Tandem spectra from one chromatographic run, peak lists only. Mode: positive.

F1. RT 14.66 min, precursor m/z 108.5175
peak_mz <- c(77.9998, 86.0058, 87.0058, 92.9476, 96.0094, 96.9928, 97.0098, 98.0133, 98.1294, 106.0166)
ab <- c(10, 18, 63, 6, 64, 6, 43, 100, 7, 13)

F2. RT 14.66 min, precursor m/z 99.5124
peak_mz <- c(88.0044, 96.0089, 97.0093, 98.0076)
ab <- c(20, 11, 100, 18)

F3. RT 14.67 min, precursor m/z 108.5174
peak_mz <- c(77.9973, 87.0048, 88.0022, 95.0121, 96.0096, 97.0083, 98.0135, 99.0121, 105.0139, 107.0160)
ab <- c(8, 88, 7, 12, 100, 8, 75, 14, 11, 16)

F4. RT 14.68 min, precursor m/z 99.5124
peak_mz <- c(87.0040, 88.0055, 88.9997, 90.9492, 92.9485, 96.0089, 97.0094, 98.0072)
ab <- c(35, 21, 6, 6, 5, 27, 100, 20)

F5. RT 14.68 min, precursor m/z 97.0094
peak_mz <- c(78.0025, 87.0035, 88.0044, 89.9260, 97.0073)
ab <- c(17, 100, 11, 13, 20)

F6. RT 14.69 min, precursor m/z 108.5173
peak_mz <- c(78.0015, 86.0061, 87.0042, 95.0111, 96.0095, 97.0104, 98.0136, 105.0147, 106.0171)
ab <- c(8, 10, 100, 8, 96, 18, 26, 7, 7)

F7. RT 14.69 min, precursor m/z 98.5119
peak_mz <- c(78.0019, 78.9982, 86.0037, 87.0040, 87.9861, 88.0035, 88.0788, 90.9482, 96.0087, 97.0102)
ab <- c(7, 11, 8, 100, 6, 41, 8, 10, 90, 71)

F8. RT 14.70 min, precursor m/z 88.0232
peak_mz <- c(76.0031, 77.9955, 86.0053, 86.0246)
ab <- c(68, 88, 100, 45)

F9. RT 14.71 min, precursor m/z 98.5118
peak_mz <- c(77.9998, 86.0107, 87.0038, 88.0043, 90.9471, 95.0115, 96.0089, 97.0094)
ab <- c(7, 6, 100, 8, 6, 6, 71, 48)

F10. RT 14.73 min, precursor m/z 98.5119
peak_mz <- c(77.9986, 86.0067, 87.0045, 88.0029, 90.9478, 96.0091, 97.0101)
ab <- c(6, 7, 100, 8, 5, 69, 16)

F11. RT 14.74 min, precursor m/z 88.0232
peak_mz <- c(78.0002, 81.9415, 86.0071)
ab <- c(9, 11, 100)

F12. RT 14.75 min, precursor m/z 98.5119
peak_mz <- c(77.9986, 87.0040, 90.9486, 96.0094, 97.0103)
ab <- c(6, 86, 4, 100, 10)

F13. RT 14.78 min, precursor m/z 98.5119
peak_mz <- c(77.9985, 86.0059, 87.0043, 90.9450, 95.0116, 96.0089, 97.0109)
ab <- c(6, 8, 92, 4, 9, 100, 7)

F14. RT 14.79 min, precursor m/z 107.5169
peak_mz <- c(86.0048, 87.0038, 93.0164, 94.9817, 95.0101, 96.0093, 97.0164, 98.0216, 104.0171)
ab <- c(100, 74, 16, 9, 90, 13, 10, 14, 11)

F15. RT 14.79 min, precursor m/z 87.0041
peak_mz <- c(86.0057, 86.0561, 86.5061, 87.0062)
ab <- c(100, 12, 23, 28)

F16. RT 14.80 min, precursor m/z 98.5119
peak_mz <- c(77.9986, 86.0064, 87.0044, 90.9474, 95.0116, 96.0094)
ab <- c(7, 8, 100, 7, 5, 90)

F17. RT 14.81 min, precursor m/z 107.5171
peak_mz <- c(86.0070, 87.0041, 88.9531, 90.9457, 91.0032, 95.0111, 96.0096, 98.0126, 104.0169)
ab <- c(100, 42, 8, 6, 11, 49, 54, 11, 9)

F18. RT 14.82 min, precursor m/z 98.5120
peak_mz <- c(77.9997, 86.0057, 87.0040, 90.9472, 95.0104, 96.0094, 97.0093)
ab <- c(8, 4, 100, 7, 6, 88, 5)

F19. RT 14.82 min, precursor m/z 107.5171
peak_mz <- c(77.9989, 82.0017, 86.0065, 87.0039, 93.0049, 95.0125, 96.0107, 98.0137, 99.0120, 100.9897)
ab <- c(21, 13, 100, 56, 12, 92, 54, 50, 17, 15)

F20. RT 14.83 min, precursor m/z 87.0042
peak_mz <- c(77.0017, 87.0040)
ab <- c(31, 100)

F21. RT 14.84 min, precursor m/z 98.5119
peak_mz <- c(77.9977, 86.0059, 87.0041, 96.0091, 97.0099)
ab <- c(7, 4, 88, 100, 4)

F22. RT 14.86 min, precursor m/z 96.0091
peak_mz <- c(86.0042, 87.0075, 93.0426, 94.0106, 96.0076)
ab <- c(100, 22, 27, 44, 39)

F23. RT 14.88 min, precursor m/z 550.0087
peak_mz <- c(115.9593, 133.9706, 247.9342, 525.9984, 526.4879, 526.9924, 527.4955, 527.9953, 538.4968, 539.0040)
ab <- c(24, 23, 9, 7, 5, 100, 38, 8, 8, 6)

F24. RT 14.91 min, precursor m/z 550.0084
peak_mz <- c(115.9589, 133.9691, 151.9809, 525.9929, 526.9920, 527.4935, 527.9949, 536.9961, 538.4993, 539.0069)
ab <- c(13, 11, 6, 9, 100, 22, 8, 4, 13, 5)

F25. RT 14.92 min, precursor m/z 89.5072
peak_mz <- c(77.9992, 86.0063, 87.0042, 87.5052)
ab <- c(7, 7, 100, 6)

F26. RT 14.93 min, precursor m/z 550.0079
peak_mz <- c(115.9600, 133.9695, 151.9799, 470.9959, 525.9966, 526.9928, 527.4951, 527.9960, 537.0010, 538.4995)
ab <- c(19, 19, 4, 5, 11, 100, 30, 7, 8, 9)

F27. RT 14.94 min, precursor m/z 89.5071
peak_mz <- c(86.0051, 87.0039)
ab <- c(4, 100)

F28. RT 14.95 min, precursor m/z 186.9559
peak_mz <- c(90.9472, 118.9423, 128.9509, 134.9594, 136.9541, 141.9573, 145.9276, 159.9698, 163.9412, 181.9515)
ab <- c(28, 24, 39, 23, 23, 27, 31, 44, 100, 89)

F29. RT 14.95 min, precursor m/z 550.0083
peak_mz <- c(113.9652, 133.9703, 346.3578, 495.4290, 526.9938, 527.4905, 528.0007, 537.4885, 538.5037, 539.0037)
ab <- c(15, 18, 13, 14, 100, 10, 19, 17, 80, 29)

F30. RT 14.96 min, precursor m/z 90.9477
peak_mz <- c(81.9377, 87.0047, 88.5558, 90.9474)
ab <- c(9, 100, 6, 13)

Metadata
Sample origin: Citrus sinensis
Mass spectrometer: maXis 4G
Preparation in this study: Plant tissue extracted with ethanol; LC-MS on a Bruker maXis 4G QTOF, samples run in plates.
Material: Roots
Strain: Ruby Red
Hlb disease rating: 3
Health: Sick
Genotype: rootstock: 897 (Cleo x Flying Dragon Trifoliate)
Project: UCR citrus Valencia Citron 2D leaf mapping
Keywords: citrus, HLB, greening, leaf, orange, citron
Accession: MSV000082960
